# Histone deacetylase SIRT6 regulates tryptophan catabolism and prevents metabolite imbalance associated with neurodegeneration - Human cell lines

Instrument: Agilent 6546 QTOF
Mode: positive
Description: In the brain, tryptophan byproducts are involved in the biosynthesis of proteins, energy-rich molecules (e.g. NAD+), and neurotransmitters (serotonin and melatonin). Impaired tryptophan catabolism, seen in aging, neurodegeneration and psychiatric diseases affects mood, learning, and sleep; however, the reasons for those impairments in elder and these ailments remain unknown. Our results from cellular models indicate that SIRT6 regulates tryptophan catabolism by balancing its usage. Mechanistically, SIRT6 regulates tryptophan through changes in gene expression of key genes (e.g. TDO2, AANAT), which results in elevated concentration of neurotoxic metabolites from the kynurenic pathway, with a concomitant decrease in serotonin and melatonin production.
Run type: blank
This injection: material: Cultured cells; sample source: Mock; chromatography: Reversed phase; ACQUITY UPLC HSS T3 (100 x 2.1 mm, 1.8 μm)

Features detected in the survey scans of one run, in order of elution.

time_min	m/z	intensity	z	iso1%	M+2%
12.23	589.650	1.4e4	-	-	-
12.23	710.413	1.4e4	2	84	-
12.23	569.217	1.1e4	-	-	-
12.25	692.917	1.4e4	-	-	-
12.25	632.637	1.1e4	-	-	-
12.25	868.951	9.7e3	-	-	-
12.25	815.483	9.2e3	-	-	-
12.27	219.137	2.4e4	-	-	-
12.27	595.655	1.5e4	-	-	-
12.27	705.025	1.5e4	-	-	-
12.29	256.299	2.9e4	-	-	-
12.29	110.008	2.1e4	-	-	-
12.31	311.185	2.6e4	-	-	-
12.31	700.401	1.8e4	2	91	-
12.31	541.972	1.2e4	3	66	-
12.33	89.008	6.3e4	-	-	-
12.33	221.153	4.6e4	-	-	-
12.33	220.145	2.7e4	-	-	-
12.33	243.206	2.5e4	-	-	-
12.33	801.973	2.2e4	-	-	-
12.33	209.153	2.2e4	-	-	-
12.33	165.091	1.6e4	-	-	-
12.35	890.654	4.1e4	-	-	-
12.35	910.987	2.9e4	-	-	-
12.35	265.188	1.8e4	-	-	-
12.35	199.169	1.1e4	-	-	-
12.35	138.980	9.1e3	-	-	-
12.37	995.019	1.5e4	-	-	-
12.39	387.192	6.6e4	-	-	-
12.39	409.174	4.7e4	-	-	-
12.39	257.128	3.4e4	-	-	-
12.41	639.223	3.7e4	-	-	-
12.43	515.319	7.4e4	1	26	-
12.43	237.106	6.9e4	-	-	-
12.43	493.337	6.7e4	-	-	-
12.43	449.348	3.9e4	-	-	-
12.43	434.311	3.1e4	-	-	-
12.43	238.104	2.7e4	-	-	-
12.43	938.516	9.4e3	-	-	-
12.46	93.503	1.9e4	-	-	-
12.46	329.120	1.1e4	-	-	-
12.46	535.967	1.1e4	-	-	-
12.48	775.450	2.6e4	-	-	-
12.50	329.229	3.2e4	-	-	-
12.50	307.247	1.7e4	-	-	-
12.50	324.274	1.4e4	-	-	-
12.50	817.052	1.3e4	3	88	-
12.50	355.367	1.3e4	-	-	-
12.50	631.970	1.2e4	-	-	-
12.50	352.305	1.1e4	-	-	-
12.50	335.220	9.3e3	-	-	-
12.52	330.227	4.9e4	-	-	-
12.52	812.453	3.8e4	1	28	-
12.52	948.452	2.5e4	-	-	-
12.52	918.685	2.3e4	-	-	-
12.52	814.966	1.7e4	-	-	-
12.52	707.435	1.6e4	-	-	-
12.54	111.521	2.8e4	-	-	-
12.54	238.216	1.4e4	-	-	-
12.54	817.921	1.3e4	2	55	-
12.56	455.161	9.7e3	-	-	-
12.58	309.214	3.6e4	-	-	-
12.58	812.953	2.2e4	-	-	-
12.58	211.169	1.7e4	-	-	-
12.58	949.454	1.6e4	2	60	-
12.58	256.226	1.6e4	-	-	-
12.58	211.205	1.5e4	-	-	-
12.58	640.226	1.3e4	-	-	-
12.58	332.289	1.3e4	-	-	-
12.58	815.971	9.6e3	-	-	-
12.60	213.148	7.3e4	-	-	-
12.60	195.138	4.9e4	-	-	-
12.60	947.953	2.7e4	-	-	-
12.60	801.973	2.0e4	-	-	-
12.60	201.184	1.5e4	-	-	-
12.60	541.638	1.4e4	-	-	-
12.60	98.961	1.3e4	-	-	-
12.60	278.208	1.2e4	-	-	-
12.60	865.942	1.1e4	-	-	-
12.60	140.961	9.6e3	-	-	-
12.62	91.008	7.3e4	-	-	-
12.62	775.952	1.2e4	-	-	-
12.62	902.485	1.0e4	-	-	-
12.64	323.146	3.2e4	-	-	-
12.64	816.421	3.1e4	-	-	-
12.64	318.190	2.1e4	-	-	-
12.64	328.356	1.9e4	-	-	-
12.64	346.222	1.6e4	-	-	-
12.64	112.519	1.5e4	-	-	-
12.64	816.716	1.3e4	1	58	-
12.64	181.988	1.2e4	-	-	-
12.64	926.006	1.2e4	-	-	-
12.64	71.990	1.1e4	-	-	-
12.66	322.271	1.4e4	-	-	-
12.66	865.440	1.4e4	1	54	-
12.68	172.169	2.1e4	-	-	-
12.68	124.964	1.9e4	-	-	-
12.68	815.468	1.5e4	-	-	-
12.68	544.282	1.2e4	-	-	-
12.68	663.347	1.1e4	-	-	-
12.71	92.503	6.8e4	-	-	-
12.71	295.189	2.8e4	-	-	-
12.71	70.991	2.6e4	-	-	-
12.71	789.966	1.3e4	-	-	-
12.73	209.189	4.9e4	-	-	-
12.73	92.005	4.4e4	-	-	-
12.73	947.451	2.8e4	-	-	-
12.73	802.405	2.2e4	2	94	-
12.73	191.179	1.6e4	-	-	-
12.73	91.511	1.6e4	-	-	-
12.73	153.127	1.5e4	-	-	-
12.73	632.304	1.2e4	-	-	-
12.75	213.148	6.6e4	-	-	-
12.75	815.920	3.7e4	1	80	-
12.75	299.106	3.1e4	-	-	-
12.75	817.420	2.0e4	-	-	-
12.75	223.988	2.0e4	-	-	-
12.75	948.953	1.9e4	-	-	-
12.77	69.993	5.8e4	-	-	-
12.77	774.948	5.4e4	-	-	-
12.77	113.017	1.8e4	-	-	-
12.77	706.933	1.8e4	-	-	-
12.77	547.471	1.3e4	-	-	-
12.77	815.484	9.1e3	-	-	-
12.79	186.185	3.5e4	-	-	-
12.79	801.904	2.6e4	-	-	-
12.79	925.505	2.4e4	-	-	-
12.79	544.616	1.0e4	-	-	-
12.81	855.427	9.1e3	-	-	-
12.83	257.114	2.1e4	-	-	-
12.83	638.647	9.9e3	-	-	-
12.83	803.906	9.4e3	-	-	-
12.85	402.357	7.0e4	1	27	-
12.85	235.132	3.1e4	-	-	-
12.85	280.190	2.5e4	-	-	-
12.85	616.670	1.1e4	-	-	-
12.87	952.963	1.2e4	2	83	-
12.87	145.954	1.2e4	-	-	-
12.87	901.983	9.2e3	-	-	-
12.89	924.502	3.3e4	-	-	-
12.89	143.959	3.1e4	-	-	-
12.89	328.357	3.0e4	-	-	-
12.89	140.995	1.0e4	-	-	-
12.91	198.185	1.9e4	-	-	-
12.91	99.969	1.2e4	-	-	-
12.94	197.153	4.8e4	-	-	-
12.94	360.310	2.4e4	-	-	-
12.94	882.967	2.4e4	-	-	-
12.94	337.234	2.4e4	-	-	-
12.94	332.278	1.8e4	-	-	-
12.94	266.209	1.7e4	-	-	-
12.94	952.462	1.2e4	1	87	-
12.96	326.341	1.5e4	-	-	-
12.96	188.978	1.3e4	-	-	-
12.98	925.003	3.5e4	-	-	-
12.98	184.994	1.2e4	-	-	-
13.00	185.987	1.5e4	-	-	-
13.00	286.310	1.2e4	-	-	-
13.00	114.066	9.8e3	-	-	-
13.02	360.216	4.0e4	-	-	-
13.02	337.140	1.7e4	-	-	-
13.02	323.305	1.4e4	-	-	-
13.02	544.948	1.2e4	-	-	-
13.02	939.012	1.0e4	2	71	-
13.04	166.098	2.0e4	-	-	-
13.06	270.315	5.9e4	1	24	-
13.06	945.506	1.1e4	2	86	-
13.08	272.258	3.3e4	-	-	-
13.08	227.200	2.0e4	-	-	-
13.08	931.505	9.4e3	1	60	-
13.14	332.278	3.1e4	-	-	-
13.14	360.310	2.3e4	-	-	-
13.14	315.252	2.2e4	-	-	-
13.14	356.279	1.2e4	-	-	-
13.14	297.241	1.1e4	-	-	-
13.17	803.405	1.6e4	-	-	-
13.17	195.101	1.6e4	-	-	-
13.17	199.169	1.4e4	-	-	-
13.19	814.981	1.0e4	-	-	-
13.21	170.096	5.7e4	-	-	-
13.21	337.104	3.3e4	-	-	-
13.21	271.132	2.0e4	-	-	-
13.25	281.080	1.7e4	-	-	-
13.31	421.339	1.6e4	-	-	-
13.31	803.448	1.0e4	-	-	-
13.33	167.070	6.1e4	-	-	-
13.33	399.357	3.4e4	-	-	-
13.33	105.033	1.8e4	-	-	-
13.33	387.271	9.6e3	-	-	-
13.35	209.153	6.6e4	-	-	-
13.35	282.205	2.0e4	-	-	-
13.35	225.148	1.9e4	-	-	-
13.35	158.154	1.6e4	-	-	-
13.35	802.470	1.3e4	-	-	-
13.37	214.216	2.2e4	-	-	-
13.37	335.219	1.4e4	-	-	-
13.37	330.263	1.0e4	-	-	-
13.39	236.029	2.2e4	-	-	-
13.39	358.294	1.1e4	-	-	-
13.39	980.500	9.3e3	1	94	-
13.42	322.258	5.9e4	1	21	-
13.42	277.200	2.2e4	-	-	-
13.46	308.090	1.3e4	-	-	-
13.46	814.982	1.0e4	-	-	-
13.48	470.367	1.2e4	-	-	-
13.50	426.342	1.4e4	-	-	-
13.52	437.311	6.7e4	-	-	-
13.54	430.388	4.1e4	-	-	-
13.54	325.236	2.1e4	-	-	-
13.54	370.295	2.0e4	-	-	-
13.54	387.270	1.6e4	-	-	-
13.54	347.218	1.6e4	-	-	-
13.54	804.440	1.0e4	-	-	-
13.56	338.341	2.3e4	-	-	-
13.56	627.533	1.5e4	-	-	-
13.56	360.361	9.6e3	-	-	-
13.58	400.211	5.1e4	1	28	-
13.58	377.135	2.9e4	-	-	-
13.58	337.142	1.0e4	-	-	-
13.62	696.398	4.8e4	2	72	-
13.62	803.939	1.3e4	-	-	-
13.65	221.153	2.8e4	-	-	-
13.65	802.477	1.3e4	-	-	-
13.69	229.143	2.1e4	-	-	-
13.69	65.012	2.0e4	-	-	-
13.69	400.378	1.2e4	-	-	-
13.71	931.491	9.7e3	-	-	-
13.73	526.312	1.0e4	-	-	-
13.79	370.201	5.9e4	-	-	-
13.79	815.467	1.4e4	-	-	-
13.81	372.135	2.8e4	-	-	-
13.83	223.169	3.5e4	-	-	-
13.83	480.308	1.3e4	-	-	-
13.83	255.231	9.0e3	-	-	-
13.85	181.158	1.0e4	-	-	-
13.88	792.564	3.4e4	-	-	-
13.88	117.138	1.4e4	-	-	-
13.90	328.320	1.6e4	-	-	-
13.90	824.526	9.1e3	-	-	-
13.92	308.279	6.1e4	1	20	-
13.92	289.153	5.3e4	1	20	-
13.92	357.261	4.1e4	1	24	-
13.92	291.252	2.2e4	1	26	-
13.92	247.226	1.1e4	-	-	-
13.92	279.230	1.0e4	-	-	-
13.94	352.305	3.4e4	1	20	-
13.94	269.208	3.0e4	1	19	-
13.94	887.562	1.8e4	-	-	-
13.94	182.190	9.7e3	-	-	-
13.98	444.251	2.1e4	-	-	-
13.98	284.294	1.4e4	-	-	-
14.00	566.274	1.4e4	-	-	-
14.00	193.158	9.8e3	-	-	-
14.02	339.286	1.5e4	-	-	-
14.04	238.180	2.8e4	-	-	-
14.04	362.362	1.1e4	-	-	-
14.04	259.109	1.0e4	-	-	-
14.06	257.147	4.7e4	1	15	-
14.06	221.153	3.8e4	1	20	-
14.06	100.112	1.5e4	-	-	-
14.10	195.174	4.3e4	-	-	-
14.10	211.169	2.0e4	-	-	-
14.10	172.169	1.4e4	-	-	-
14.15	249.184	5.2e4	-	-	-
14.15	892.538	1.4e4	-	-	-
14.17	145.170	2.3e4	-	-	-
14.17	547.489	1.3e4	-	-	-
14.17	572.435	1.3e4	-	-	-
14.17	266.247	1.1e4	-	-	-
14.19	338.266	4.0e4	-	-	-
14.19	316.284	3.4e4	-	-	-
14.19	848.513	2.7e4	1	60	-
14.19	235.132	1.6e4	-	-	-
14.19	455.345	1.5e4	-	-	-
14.19	853.470	1.3e4	1	61	-
14.19	888.565	9.7e3	-	-	-
14.21	209.153	2.9e4	-	-	-
14.21	528.409	2.0e4	-	-	-
14.23	804.478	5.5e4	1	50	-
14.23	546.487	2.7e4	-	-	-
14.23	322.271	1.8e4	-	-	-
14.23	809.441	1.8e4	-	-	-
14.23	295.226	1.7e4	-	-	-
14.23	807.499	1.1e4	-	-	-
14.23	832.509	9.0e3	-	-	-
14.25	484.383	2.5e4	-	-	-
14.25	489.338	1.1e4	-	-	-
14.25	833.514	9.6e3	-	-	-
14.27	760.461	5.4e4	1	44	-
14.27	765.416	1.8e4	-	-	-
14.27	788.491	1.1e4	-	-	-
14.29	440.357	3.0e4	-	-	-
14.29	445.312	2.0e4	1	30	-
14.29	140.076	1.9e4	-	-	-
14.31	156.042	6.8e4	-	-	-
14.31	716.435	4.7e4	1	44	-
14.31	721.390	2.0e4	1	42	-
14.31	744.466	9.9e3	-	-	-
14.33	401.286	3.3e4	1	27	-
14.33	396.331	2.8e4	1	32	-
14.33	351.261	2.8e4	-	-	-
14.33	281.247	1.5e4	-	-	-
14.33	374.337	1.1e4	-	-	-
14.36	365.135	3.1e4	-	-	-
14.36	677.364	1.7e4	-	-	-
14.38	269.208	6.7e4	-	-	-
14.38	444.307	4.4e4	-	-	-
14.38	357.260	3.9e4	1	21	-
14.38	672.409	3.8e4	1	41	-
14.38	292.284	3.4e4	-	-	-
14.38	399.250	3.0e4	-	-	-
14.38	421.231	2.4e4	-	-	-
14.38	247.226	1.9e4	-	-	-
14.38	225.184	1.3e4	-	-	-
14.38	700.440	9.0e3	-	-	-
14.40	388.211	3.0e4	1	29	-
14.40	264.253	1.1e4	-	-	-
14.42	628.383	2.5e4	-	-	-
14.42	633.338	1.3e4	-	-	-
14.44	384.310	5.1e4	1	30	-
14.44	361.234	3.7e4	-	-	-
14.44	428.336	1.7e4	-	-	-
14.46	317.208	2.4e4	-	-	-
14.46	584.356	1.6e4	-	-	-
14.46	340.284	1.4e4	-	-	-
14.46	577.518	1.2e4	-	-	-
14.46	589.312	1.1e4	-	-	-
14.46	225.257	9.4e3	-	-	-
14.48	358.200	3.4e4	-	-	-
14.48	226.951	2.1e4	-	-	-
14.48	297.253	1.9e4	-	-	-
14.48	314.268	1.0e4	-	-	-
14.48	386.398	1.0e4	-	-	-
14.48	540.331	9.8e3	-	-	-
14.50	786.525	1.4e4	-	-	-
14.50	358.294	1.2e4	-	-	-
14.52	803.462	1.0e4	-	-	-
14.56	297.146	4.8e4	-	-	-
14.56	829.480	1.5e4	-	-	-
14.59	177.134	2.5e4	-	-	-
14.61	195.174	2.6e4	-	-	-
14.61	781.482	1.6e4	-	-	-
14.61	61.047	1.4e4	-	-	-
14.61	332.094	1.3e4	-	-	-
14.61	837.545	1.2e4	-	-	-
14.61	856.502	9.3e3	-	-	-
14.63	59.060	4.6e4	-	-	-
14.65	176.139	2.9e4	-	-	-
14.65	361.222	2.3e4	-	-	-
14.65	378.248	1.6e4	-	-	-
14.67	322.294	1.2e4	-	-	-
14.69	103.955	6.0e4	-	-	-
14.69	788.541	3.3e4	1	51	-
14.69	105.953	2.7e4	-	-	-
14.69	834.521	2.6e4	1	51	-
14.69	836.540	2.2e4	-	-	-
14.69	762.525	2.1e4	1	49	-
14.69	327.250	1.9e4	1	30	-
14.69	328.206	1.8e4	-	-	-
14.69	706.464	1.1e4	-	-	-
14.69	283.093	1.1e4	-	-	-
14.69	630.477	9.7e3	-	-	-
14.69	780.570	9.1e3	-	-	-
14.71	690.505	7.2e4	1	46	-
14.71	788.614	7.1e4	1	45	-
14.71	720.552	6.8e4	1	40	16
14.71	784.583	6.3e4	1	45	20
14.71	816.646	5.3e4	1	57	-
14.71	762.599	5.1e4	1	48	-
14.71	787.667	4.8e4	1	52	-
14.71	742.536	4.4e4	1	44	29
14.71	748.581	4.4e4	1	45	-
14.71	801.682	4.1e4	1	52	-
14.71	790.626	3.9e4	1	43	-
14.71	314.305	3.4e4	-	-	-
14.71	756.552	3.1e4	1	49	-
14.71	661.526	3.1e4	1	41	19
14.71	687.542	2.8e4	-	-	-
14.71	780.479	2.8e4	-	-	-
14.71	748.619	2.8e4	-	-	-
14.71	718.534	2.6e4	-	-	-
14.71	185.115	2.5e4	-	-	-
14.71	730.537	2.4e4	-	-	-
14.71	782.566	2.3e4	1	48	-
14.71	840.572	2.3e4	1	55	-
14.71	904.589	2.2e4	1	60	-
14.71	780.550	2.0e4	1	39	-
14.71	754.534	1.9e4	1	51	-
14.71	689.557	1.9e4	1	57	-
14.71	291.229	1.8e4	-	-	-
14.71	57.070	1.8e4	-	-	-
14.71	605.549	1.8e4	1	50	-
14.71	317.114	1.8e4	-	-	-
14.71	149.023	1.8e4	-	-	-
14.71	835.665	1.7e4	1	60	-
14.71	706.536	1.6e4	-	-	-
14.71	833.708	1.4e4	-	-	-
14.71	704.532	1.3e4	-	-	-
14.71	838.554	1.3e4	1	55	-
14.71	810.524	1.2e4	1	61	-
